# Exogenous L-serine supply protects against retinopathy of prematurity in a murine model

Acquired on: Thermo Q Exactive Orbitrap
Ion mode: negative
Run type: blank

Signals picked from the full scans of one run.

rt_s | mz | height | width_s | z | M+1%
110 | 244.0941 | 1.1e4 | 29 | - | -
112 | 106.0990 | 1.1e4 | 11 | - | -
113 | 123.0380 | 2.5e4 | 13 | - | -
113 | 153.0292 | 2.0e4 | 17 | - | -
113 | 221.7912 | 1.8e4 | 45 | - | -
113 | 187.1074 | 1.8e4 | 17 | - | -
113 | 78.3667 | 1.7e4 | 10 | - | -
113 | 103.0387 | 1.6e4 | 36 | - | -
113 | 100.6558 | 1.6e4 | 165 | - | -
113 | 235.0726 | 1.5e4 | 8 | - | -
113 | 256.1193 | 1.2e4 | 13 | - | -
113 | 155.0448 | 1.1e4 | 12 | - | -
113 | 283.1765 | 1.1e4 | 17 | - | -
113 | 145.0188 | 1.1e4 | 11 | - | -
114 | 129.0318 | 1.3e4 | 17 | - | -
114 | 159.0491 | 1.0e4 | 17 | - | -
114 | 143.0474 | 9.0e3 | 11 | - | -
116 | 254.1037 | 1.5e4 | 64 | - | -
116 | 145.0141 | 1.3e4 | 8 | - | -
117 | 94.9966 | 1.9e4 | 8 | - | -
117 | 117.0274 | 1.4e4 | 14 | - | -
117 | 91.0127 | 1.2e4 | 17 | - | -
117 | 211.0806 | 1.2e4 | 12 | - | -
117 | 131.0078 | 1.1e4 | 32 | - | -
118 | 107.0556 | 2.8e4 | 9 | - | -
118 | 134.9717 | 1.3e4 | 35 | - | -
120 | 94.9624 | 3.6e4 | 14 | - | -
120 | 82.0479 | 1.2e4 | 16 | - | -
121 | 205.0831 | 9.8e3 | 14 | - | -
122 | 89.0232 | 1.4e4 | 14 | - | -
122 | 82.9529 | 1.2e4 | 9 | - | -
124 | 250.0836 | 2.7e4 | 21 | - | -
124 | 78.3658 | 2.5e4 | 34 | - | -
124 | 255.3054 | 9.8e3 | 9 | - | -
124 | 327.1895 | 9.2e3 | 8 | - | -
125 | 94.9958 | 3.7e4 | 58 | - | -
125 | 203.0755 | 1.8e4 | 18 | - | -
125 | 309.1208 | 1.1e4 | 12 | - | -
126 | 153.0767 | 1.2e4 | 21 | - | -
128 | 180.0401 | 1.4e4 | 26 | - | -
